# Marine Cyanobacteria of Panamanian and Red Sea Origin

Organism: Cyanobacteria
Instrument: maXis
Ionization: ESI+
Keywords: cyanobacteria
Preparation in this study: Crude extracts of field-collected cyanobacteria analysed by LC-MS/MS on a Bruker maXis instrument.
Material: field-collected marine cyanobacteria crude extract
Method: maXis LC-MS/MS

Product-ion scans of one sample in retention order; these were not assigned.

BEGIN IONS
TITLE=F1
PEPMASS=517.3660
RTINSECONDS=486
104.107 6
121.101 10
145.096 5
163.121 6
175.138 6
215.133 4
313.286 6
492.152 6
499.369 5
500.339 6
517.369 100
END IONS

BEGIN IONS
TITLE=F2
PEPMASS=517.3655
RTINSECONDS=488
145.101 3
147.093 4
149.095 3
163.108 4
165.095 4
175.117 4
216.123 4
237.061 3
246.161 3
276.154 4
383.201 3
480.316 4
497.385 3
506.348 3
511.303 4
514.412 3
515.427 2
517.370 100
END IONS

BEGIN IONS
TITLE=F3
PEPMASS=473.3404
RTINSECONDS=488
124.042 8
188.117 7
315.176 7
332.133 8
347.138 15
348.157 6
349.139 5
350.149 5
351.228 5
455.344 5
473.346 100
END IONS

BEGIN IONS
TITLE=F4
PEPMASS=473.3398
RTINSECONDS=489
129.074 4
160.152 4
225.099 3
347.150 6
349.135 3
359.225 5
366.160 3
366.250 3
376.264 3
412.246 5
473.345 100
END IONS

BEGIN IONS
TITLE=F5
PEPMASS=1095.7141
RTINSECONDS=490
156.100 3
409.284 5
451.329 7
553.855 22
554.358 15
554.857 8
555.352 3
555.851 3
561.844 7
562.344 5
562.856 3
635.439 3
676.468 7
789.546 3
858.579 3
1084.736 100
1085.738 29
1095.721 4
END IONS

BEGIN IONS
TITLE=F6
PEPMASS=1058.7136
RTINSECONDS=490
114.055 15
168.102 16
183.113 9
267.170 29
282.183 27
285.218 24
298.212 20
395.266 62
396.267 17
409.282 19
551.379 36
552.380 12
621.431 9
664.461 26
665.460 9
777.549 12
778.552 9
1058.721 100
END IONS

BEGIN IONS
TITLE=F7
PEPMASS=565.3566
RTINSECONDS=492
140.106 5
168.102 13
186.115 5
337.200 6
370.213 6
371.232 5
385.739 6
406.739 4
407.260 6
412.283 8
484.302 5
561.843 100
561.957 5
562.160 4
562.349 74
562.847 32
563.350 17
563.843 18
END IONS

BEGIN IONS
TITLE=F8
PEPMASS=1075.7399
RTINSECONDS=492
168.096 19
281.181 21
285.222 15
298.213 20
312.223 16
395.265 54
451.327 22
549.350 16
561.851 18
562.350 22
566.378 26
621.435 17
664.466 48
1058.720 97
1059.725 100
1060.733 28
1072.737 39
1073.742 28
END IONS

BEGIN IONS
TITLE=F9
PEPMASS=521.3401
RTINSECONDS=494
129.171 8
161.131 7
241.078 7
313.289 8
321.117 6
383.223 7
455.800 8
487.230 6
519.203 6
519.292 5
521.343 100
END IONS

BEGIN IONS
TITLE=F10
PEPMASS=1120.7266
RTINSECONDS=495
141.062 3
310.214 3
551.283 3
562.839 5
567.232 2
605.193 3
690.481 2
1082.720 4
1083.687 4
1092.701 7
1093.690 3
1094.694 4
1098.739 2
1099.756 4
1100.716 3
1117.734 3
1118.724 4
1120.734 100
END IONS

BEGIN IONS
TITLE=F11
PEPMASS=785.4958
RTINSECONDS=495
165.131 8
181.085 8
184.077 11
188.124 9
280.173 8
318.684 9
387.247 8
472.276 12
487.336 8
561.829 8
562.867 8
664.434 10
695.469 89
696.475 43
741.481 9
759.405 8
782.542 9
785.497 100
END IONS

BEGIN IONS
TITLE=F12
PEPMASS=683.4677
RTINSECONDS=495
112.109 15
184.066 13
189.124 11
195.134 11
314.293 10
359.214 14
411.255 10
441.284 15
499.320 36
500.331 24
513.334 12
638.465 13
639.460 11
640.451 12
651.469 10
681.373 13
681.446 13
683.467 100
END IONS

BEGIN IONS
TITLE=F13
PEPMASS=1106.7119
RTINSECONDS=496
156.098 1
281.184 1
409.280 1
434.282 1
451.324 1
557.351 1
561.840 1
562.347 1
562.842 1
568.853 1
569.355 1
573.370 1
1084.715 1
1085.734 2
1085.876 1
1086.732 2
1102.471 1
1106.719 100
END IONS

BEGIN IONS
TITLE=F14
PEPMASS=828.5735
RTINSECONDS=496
184.078 7
211.145 6
275.143 5
325.089 5
386.245 4
389.266 4
423.295 4
480.721 4
549.846 4
559.843 5
561.835 6
562.334 4
577.820 5
592.483 4
798.573 5
825.367 5
825.443 4
828.582 100
END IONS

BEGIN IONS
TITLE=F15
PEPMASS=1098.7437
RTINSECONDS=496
128.103 13
156.101 36
225.157 28
281.185 25
283.205 18
409.283 17
451.327 18
452.331 12
563.382 13
577.395 22
578.391 18
690.482 13
1084.734 30
1085.741 23
1094.717 41
1095.719 47
1096.726 33
1098.753 100
END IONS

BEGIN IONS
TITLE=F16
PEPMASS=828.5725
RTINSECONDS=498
137.101 15
139.083 8
178.959 8
184.080 9
256.130 7
313.271 9
333.209 7
388.323 8
429.296 7
481.335 7
496.065 9
519.221 8
566.782 9
724.210 8
809.788 8
825.599 7
826.559 10
828.580 100
END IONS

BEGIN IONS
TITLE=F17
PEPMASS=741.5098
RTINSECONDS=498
166.811 7
184.077 8
341.243 20
377.234 12
403.242 10
419.217 9
425.221 8
427.229 7
499.325 12
521.185 8
557.367 31
568.865 8
571.380 10
595.420 8
696.509 16
697.495 9
739.438 8
741.514 100
END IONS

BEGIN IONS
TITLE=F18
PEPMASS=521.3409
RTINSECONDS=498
147.117 7
183.139 14
201.098 8
246.159 5
273.141 10
301.024 7
316.706 9
379.094 7
381.192 11
385.242 6
421.228 9
423.349 7
441.345 7
481.319 11
504.098 6
519.369 5
521.347 100
END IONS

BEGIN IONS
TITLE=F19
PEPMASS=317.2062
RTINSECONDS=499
93.068 9
117.070 13
119.083 15
121.101 7
129.069 9
131.088 9
133.104 7
145.100 11
147.116 10
155.083 8
157.102 11
171.122 8
173.135 9
191.105 7
255.173 7
301.214 11
315.161 9
317.209 100
END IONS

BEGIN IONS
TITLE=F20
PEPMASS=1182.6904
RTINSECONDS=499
155.014 4
266.214 4
311.204 2
321.172 3
440.274 3
520.332 3
534.269 3
946.586 4
1079.624 3
1097.654 10
1098.662 15
1099.675 4
1120.709 3
1121.742 3
1122.749 4
1150.685 8
1180.776 10
1182.700 100
END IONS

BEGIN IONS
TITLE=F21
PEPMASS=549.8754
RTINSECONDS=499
156.103 13
182.119 18
211.144 19
227.174 27
255.232 14
283.211 11
296.189 18
338.240 14
367.326 12
426.296 10
447.222 15
461.229 34
462.234 13
493.343 13
534.259 100
535.260 40
547.249 11
549.880 56
END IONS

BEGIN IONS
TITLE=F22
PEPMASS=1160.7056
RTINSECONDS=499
184.097 47
216.123 21
308.197 100
309.195 26
311.198 52
312.199 17
343.230 17
408.246 54
409.260 15
440.277 90
441.285 45
442.284 12
605.390 11
703.441 20
818.493 20
945.606 13
946.602 19
1160.708 13
END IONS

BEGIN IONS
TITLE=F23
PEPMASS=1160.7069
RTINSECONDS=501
184.098 31
308.196 75
309.201 24
310.205 12
311.196 37
343.222 15
408.247 27
409.253 19
440.276 100
441.278 25
442.281 12
605.397 11
703.441 10
721.469 10
818.490 11
945.612 10
946.606 10
1158.657 9
END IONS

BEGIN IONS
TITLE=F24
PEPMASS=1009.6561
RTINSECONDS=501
137.094 6
223.143 6
229.041 8
243.087 8
310.165 8
313.271 13
320.211 6
331.158 6
423.320 8
508.801 8
529.252 5
569.351 7
597.297 7
600.347 7
681.144 8
716.518 6
1007.652 7
1009.665 100
END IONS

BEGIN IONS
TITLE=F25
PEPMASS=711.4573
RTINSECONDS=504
183.102 7
246.125 7
315.162 8
317.203 6
329.209 7
365.255 6
377.232 19
379.230 7
593.370 8
625.382 5
647.409 6
648.417 6
649.427 5
679.436 34
680.442 11
709.418 6
709.469 6
711.464 100
END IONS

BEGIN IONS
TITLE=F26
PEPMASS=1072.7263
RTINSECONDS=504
128.106 19
156.099 33
157.106 14
168.102 9
225.162 10
281.183 16
285.218 10
395.268 11
409.278 22
410.283 10
551.383 11
565.393 12
566.405 14
591.168 9
678.488 15
777.564 15
1070.724 12
1072.739 100
END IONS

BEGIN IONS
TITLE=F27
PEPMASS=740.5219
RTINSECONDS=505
131.088 4
195.136 6
377.230 5
417.184 7
463.245 4
471.285 5
499.325 8
541.356 5
557.367 10
571.376 5
572.397 4
681.489 5
696.497 21
697.505 11
711.525 5
737.517 10
738.513 9
740.528 100
END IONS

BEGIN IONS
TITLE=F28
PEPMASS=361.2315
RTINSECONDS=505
94.038 9
140.108 7
165.822 7
173.098 12
193.086 13
301.218 7
311.255 8
315.163 13
316.169 15
319.203 55
320.204 16
321.205 9
331.124 7
337.216 8
338.209 11
343.240 9
359.219 15
361.234 100
END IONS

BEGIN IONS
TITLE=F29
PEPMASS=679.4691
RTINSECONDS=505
142.061 6
145.099 5
151.075 6
184.071 6
257.193 6
329.195 6
329.226 6
333.211 5
357.237 5
358.239 5
377.231 12
475.299 7
523.859 6
630.431 7
645.372 6
665.435 6
676.387 6
679.474 100
END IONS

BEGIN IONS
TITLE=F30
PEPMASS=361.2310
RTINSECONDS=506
130.073 6
135.983 8
157.110 9
159.116 6
192.113 8
193.118 7
235.136 8
287.151 9
301.214 10
315.162 5
315.239 9
319.202 100
320.209 29
337.213 46
338.219 7
359.220 19
END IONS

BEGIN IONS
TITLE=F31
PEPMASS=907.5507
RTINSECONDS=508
145.090 7
146.112 6
151.060 6
177.111 6
184.076 5
196.061 7
225.034 7
255.229 18
289.178 5
297.220 8
513.334 6
536.235 5
568.852 6
569.358 11
584.383 7
635.780 7
905.637 7
907.558 100
END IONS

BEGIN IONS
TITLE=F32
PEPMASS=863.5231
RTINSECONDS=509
171.113 6
175.111 6
184.073 7
221.149 6
256.240 7
289.180 7
388.143 6
391.725 6
428.730 6
446.175 8
507.256 6
534.072 6
569.256 7
655.483 7
697.334 6
861.512 7
861.576 9
863.531 100
END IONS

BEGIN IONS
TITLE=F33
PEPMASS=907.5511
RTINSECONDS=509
132.106 9
163.080 7
171.118 8
184.074 8
191.008 9
207.101 6
255.238 21
256.238 7
259.094 10
341.191 11
443.336 10
508.225 7
529.223 6
574.812 9
888.471 7
904.530 6
904.596 11
907.558 100
END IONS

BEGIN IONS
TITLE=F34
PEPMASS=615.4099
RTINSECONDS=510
157.102 9
163.105 8
221.013 9
292.147 8
297.224 12
309.125 9
313.194 8
317.210 26
318.211 23
319.204 100
320.205 14
321.239 24
323.200 10
337.207 17
491.279 9
506.215 11
596.477 8
615.415 10
END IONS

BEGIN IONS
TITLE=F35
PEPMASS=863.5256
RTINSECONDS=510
184.071 18
255.230 17
257.234 5
313.265 5
321.178 5
377.164 6
378.270 5
420.816 5
425.207 8
504.213 5
512.185 5
546.104 5
566.333 5
568.855 11
717.321 6
860.373 7
861.602 5
863.531 100
END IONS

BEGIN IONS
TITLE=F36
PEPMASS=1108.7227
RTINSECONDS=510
149.055 6
156.098 5
277.126 6
281.240 6
379.195 7
409.269 16
424.240 7
549.486 9
552.845 7
560.863 5
562.841 10
568.843 6
569.353 13
656.819 6
1088.743 8
1098.745 19
1106.714 51
1108.729 100
END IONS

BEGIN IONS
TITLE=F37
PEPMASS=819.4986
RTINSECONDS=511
134.088 6
161.105 6
161.140 6
225.130 7
239.155 6
256.230 6
283.261 7
313.272 18
321.210 6
337.271 6
385.228 7
471.268 8
568.854 15
569.355 8
640.423 7
659.319 6
694.387 6
819.507 100
END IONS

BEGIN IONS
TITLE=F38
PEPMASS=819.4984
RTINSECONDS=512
147.044 4
255.230 5
300.214 4
351.220 6
425.225 6
436.296 4
471.265 6
475.269 4
510.768 4
521.191 8
523.191 5
541.887 4
683.440 5
803.361 4
816.508 5
816.562 6
817.547 5
819.506 100
END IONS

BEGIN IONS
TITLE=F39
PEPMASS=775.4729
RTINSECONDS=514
139.071 6
184.072 13
206.125 6
227.140 6
255.232 12
256.233 10
283.256 16
381.324 6
384.182 6
408.251 7
421.220 8
426.213 7
507.331 7
565.259 6
621.321 6
732.553 12
772.977 6
775.480 100
END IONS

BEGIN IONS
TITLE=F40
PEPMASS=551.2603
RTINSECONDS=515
128.104 5
142.086 5
156.102 7
185.128 5
211.143 6
227.177 5
298.212 5
421.230 4
461.233 13
477.213 4
493.337 9
505.257 6
522.217 5
523.271 9
533.257 10
534.260 12
535.262 6
551.264 100
END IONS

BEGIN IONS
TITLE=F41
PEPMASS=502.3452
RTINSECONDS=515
165.126 10
177.104 5
199.148 7
206.162 7
260.193 8
270.923 7
282.251 6
288.169 7
303.150 7
313.273 6
373.245 4
442.325 17
443.331 15
460.337 9
461.340 17
485.327 5
500.274 5
502.350 100
END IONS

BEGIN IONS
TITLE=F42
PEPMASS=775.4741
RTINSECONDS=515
133.093 7
177.001 8
239.167 12
255.231 20
266.191 8
267.178 8
329.174 7
377.674 10
382.778 8
425.212 16
457.713 7
471.271 12
601.251 8
732.554 8
771.567 8
773.516 7
773.970 8
775.480 100
END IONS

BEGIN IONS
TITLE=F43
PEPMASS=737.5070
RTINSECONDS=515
121.101 5
131.087 5
138.092 5
227.146 4
353.108 4
362.236 5
389.271 5
395.283 4
423.276 9
425.216 8
426.226 6
471.286 5
556.690 5
571.850 5
708.514 12
734.452 7
735.489 31
737.518 100
END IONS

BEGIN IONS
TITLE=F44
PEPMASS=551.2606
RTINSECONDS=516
107.084 9
114.091 9
142.087 11
154.084 8
163.041 9
183.150 11
227.176 16
309.219 9
460.227 10
461.232 24
493.835 10
505.209 11
522.215 11
523.269 9
533.253 21
534.266 20
535.276 13
551.261 100
END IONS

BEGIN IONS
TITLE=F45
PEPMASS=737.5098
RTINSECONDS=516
149.092 6
153.088 4
265.098 5
283.258 7
313.270 6
337.107 4
380.350 4
387.250 5
423.271 8
425.210 12
471.272 5
529.261 4
707.507 6
733.463 4
734.387 4
734.484 4
735.483 22
737.512 100
END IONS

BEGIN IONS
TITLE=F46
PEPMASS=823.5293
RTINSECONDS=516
147.114 10
184.078 10
191.099 8
203.075 8
211.091 10
253.154 7
255.231 13
256.233 8
311.258 9
425.225 8
569.868 8
637.436 8
653.423 9
718.409 7
820.500 17
821.261 8
821.512 9
823.537 100
END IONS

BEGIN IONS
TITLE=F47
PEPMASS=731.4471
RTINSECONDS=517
117.070 7
119.083 9
169.122 13
184.073 8
206.074 8
258.169 11
275.187 7
283.271 8
319.204 8
369.237 10
370.244 10
423.265 8
439.291 8
642.495 7
727.440 7
729.455 11
729.496 12
731.452 100
END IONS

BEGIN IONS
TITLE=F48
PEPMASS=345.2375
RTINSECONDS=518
131.084 11
143.086 18
145.061 10
145.100 14
157.100 14
161.095 11
171.115 10
185.133 11
215.143 11
225.127 10
241.155 11
281.191 18
299.204 21
300.202 12
310.273 10
327.229 10
343.224 60
345.238 100
END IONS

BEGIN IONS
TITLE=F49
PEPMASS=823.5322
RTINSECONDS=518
137.029 8
139.109 8
168.085 9
184.069 10
196.099 8
287.120 8
313.268 8
365.199 18
368.108 8
380.327 8
423.272 14
425.212 100
426.218 30
487.196 9
525.235 8
757.402 10
791.247 9
823.540 68
END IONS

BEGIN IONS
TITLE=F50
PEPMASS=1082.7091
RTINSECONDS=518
128.105 35
156.102 44
168.101 27
225.160 17
281.186 29
285.216 19
296.195 14
312.227 17
338.238 20
409.281 54
410.280 21
412.276 15
451.329 20
522.368 13
562.392 12
565.398 27
678.479 30
1082.718 100
END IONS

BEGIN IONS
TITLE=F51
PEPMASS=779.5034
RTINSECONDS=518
121.061 9
137.096 8
156.110 6
255.231 5
258.157 7
318.239 5
425.216 22
469.149 5
481.330 6
485.319 6
637.476 5
701.521 7
732.551 7
734.554 5
744.563 6
776.487 6
777.485 10
779.512 100
END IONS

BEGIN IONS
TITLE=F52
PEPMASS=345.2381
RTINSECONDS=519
117.069 23
129.069 18
131.086 12
143.085 14
149.095 13
157.102 26
169.100 13
171.121 14
173.131 13
185.134 19
203.142 13
209.128 14
281.188 25
299.201 20
300.205 14
327.232 16
343.224 78
345.240 100
END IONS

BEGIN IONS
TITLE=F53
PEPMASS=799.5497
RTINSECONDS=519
297.220 7
298.219 5
313.278 7
314.271 5
557.364 11
599.414 6
615.403 25
616.399 7
629.424 12
651.487 5
725.537 6
754.544 12
756.539 10
767.516 6
795.545 6
796.554 8
797.561 7
799.556 100
END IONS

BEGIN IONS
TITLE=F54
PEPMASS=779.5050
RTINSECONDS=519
136.117 7
184.071 7
185.133 8
251.159 7
275.199 7
323.220 10
365.204 11
395.218 7
423.275 7
425.212 17
485.282 7
485.318 7
553.400 7
668.507 7
700.538 8
701.542 7
775.966 10
779.512 100
END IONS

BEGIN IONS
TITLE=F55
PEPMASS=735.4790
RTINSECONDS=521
121.068 5
134.102 6
168.052 5
298.247 5
369.237 5
373.274 8
385.236 16
393.207 5
395.299 6
423.270 8
425.212 21
426.210 8
575.223 5
681.502 8
700.510 5
731.456 9
732.480 5
735.486 100
END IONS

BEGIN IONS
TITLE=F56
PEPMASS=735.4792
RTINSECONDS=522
143.086 5
168.109 5
187.027 5
255.232 5
273.187 5
367.225 5
367.269 5
373.275 9
385.235 10
386.238 9
391.251 5
401.256 5
419.242 5
425.212 9
426.228 6
467.771 5
706.444 6
735.485 100
END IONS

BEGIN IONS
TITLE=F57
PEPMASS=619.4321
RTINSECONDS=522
100.995 6
205.757 6
255.240 6
257.215 7
259.127 7
283.265 8
367.178 8
457.182 6
493.257 9
539.197 7
546.805 6
556.212 6
573.223 15
574.228 10
575.223 7
617.218 32
617.364 8
619.439 100
END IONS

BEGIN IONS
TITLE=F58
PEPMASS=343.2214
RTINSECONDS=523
117.071 11
119.083 14
121.101 10
131.086 8
143.086 11
145.102 16
155.085 9
159.116 11
197.131 12
201.125 14
209.132 7
215.140 7
273.182 9
281.188 9
299.200 25
310.271 12
327.228 14
343.225 100
END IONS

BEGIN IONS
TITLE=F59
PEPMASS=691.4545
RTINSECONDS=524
159.113 8
235.164 6
243.164 5
255.235 6
261.150 5
269.226 10
341.742 5
343.224 11
344.223 5
345.239 5
355.232 5
361.226 7
397.194 5
436.248 5
533.354 7
688.383 6
689.466 7
691.460 100
END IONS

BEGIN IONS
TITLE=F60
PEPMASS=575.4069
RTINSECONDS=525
109.067 4
122.097 4
125.059 7
150.090 4
255.117 4
269.225 6
319.128 4
337.243 4
380.160 4
409.694 5
412.272 4
449.804 6
479.244 4
555.435 5
556.441 5
573.343 5
573.838 5
575.413 100
END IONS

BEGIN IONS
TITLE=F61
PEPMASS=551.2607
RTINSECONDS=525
145.104 7
247.134 6
255.237 8
330.277 8
403.287 6
448.800 7
449.194 7
461.230 27
463.212 12
505.249 7
519.359 8
522.216 8
524.263 12
533.247 7
534.265 7
549.330 7
549.367 11
551.262 100
END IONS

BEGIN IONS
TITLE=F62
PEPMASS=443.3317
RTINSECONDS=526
91.059 6
107.084 7
121.102 6
135.115 8
147.117 11
181.096 7
188.122 5
235.189 6
236.175 6
246.161 5
325.247 7
343.223 9
344.228 6
358.197 6
367.181 6
388.229 6
441.244 6
443.335 100
END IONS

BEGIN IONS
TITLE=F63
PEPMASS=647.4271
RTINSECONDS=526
114.037 5
142.087 7
155.066 7
184.073 16
186.144 7
196.077 5
301.211 6
307.223 6
315.193 5
333.274 6
337.235 14
343.222 11
344.225 8
361.231 6
429.204 6
645.404 7
645.758 7
647.434 100
END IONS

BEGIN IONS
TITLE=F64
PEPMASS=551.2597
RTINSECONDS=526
93.069 7
113.064 7
133.086 8
296.216 8
300.200 9
421.199 8
433.230 9
463.214 13
464.213 9
491.314 9
493.270 8
498.835 10
505.251 13
523.261 8
533.253 18
534.254 8
549.247 11
551.264 100
END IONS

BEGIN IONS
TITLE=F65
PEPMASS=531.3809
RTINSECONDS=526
127.077 4
150.091 4
159.123 3
195.138 3
219.112 3
237.110 4
239.087 4
241.092 4
299.157 4
332.206 5
372.198 5
399.252 4
471.267 4
487.253 4
527.397 3
528.391 6
531.385 100
END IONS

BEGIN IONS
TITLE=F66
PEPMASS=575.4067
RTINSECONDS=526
202.164 7
217.163 7
222.149 7
257.090 11
300.194 7
322.244 10
332.213 9
338.284 7
408.805 8
465.220 13
541.238 7
549.333 7
555.377 8
571.840 10
572.342 11
572.838 19
573.408 12
575.411 100
END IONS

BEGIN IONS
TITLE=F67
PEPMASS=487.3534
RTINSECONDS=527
247.206 63
285.182 46
325.101 65
331.181 68
357.321 63
363.236 63
374.331 66
379.241 71
381.249 49
382.306 56
427.228 63
453.341 76
457.815 69
478.321 67
484.339 42
485.310 100
END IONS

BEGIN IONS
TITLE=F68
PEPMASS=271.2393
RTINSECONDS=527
121.102 21
123.113 16
131.085 19
133.100 16
145.102 29
147.118 16
149.133 23
159.116 44
161.128 24
171.117 16
173.132 22
175.148 21
187.150 28
201.160 20
215.180 27
229.220 14
269.230 18
271.241 100
END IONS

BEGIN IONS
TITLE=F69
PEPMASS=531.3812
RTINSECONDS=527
100.088 5
147.115 7
157.100 4
199.144 5
221.149 5
250.181 5
283.265 3
295.117 3
303.229 4
305.126 3
341.192 4
394.332 4
485.313 4
529.334 13
531.385 100
END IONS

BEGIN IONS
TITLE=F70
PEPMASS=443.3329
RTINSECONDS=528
119.085 7
143.073 8
159.115 7
187.149 8
195.804 8
246.152 6
274.179 8
276.130 7
321.229 7
383.327 11
383.720 8
385.263 6
414.315 6
424.325 7
425.344 14
440.339 7
441.279 7
443.333 100
END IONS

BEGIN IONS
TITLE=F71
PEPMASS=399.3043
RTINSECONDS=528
119.091 7
145.097 10
159.122 6
167.086 7
173.131 5
235.140 7
259.157 6
287.205 6
333.148 8
362.258 5
379.298 6
380.350 7
381.303 7
397.254 80
397.311 10
397.793 8
399.307 100
END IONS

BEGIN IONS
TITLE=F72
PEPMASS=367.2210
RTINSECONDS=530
95.087 6
105.068 6
123.116 6
139.109 6
143.089 9
157.095 13
158.103 7
159.114 18
181.123 10
197.124 5
233.192 7
257.100 6
301.150 7
325.213 5
352.323 9
365.267 6
365.320 26
367.224 100
END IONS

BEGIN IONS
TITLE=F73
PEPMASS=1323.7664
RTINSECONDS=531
283.141 4
346.244 4
351.189 4
442.235 6
550.325 5
552.279 4
562.846 11
575.347 11
576.339 4
581.359 12
582.365 14
597.269 5
608.388 7
1239.741 8
1240.738 6
1241.686 4
1321.802 5
1323.781 100
END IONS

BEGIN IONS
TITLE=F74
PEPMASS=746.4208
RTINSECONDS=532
107.047 7
214.131 7
219.098 33
247.127 8
259.131 27
343.229 7
365.205 8
367.224 11
381.153 10
385.234 100
386.240 21
388.247 14
429.270 7
528.319 7
620.336 7
714.396 8
716.396 8
746.425 60
END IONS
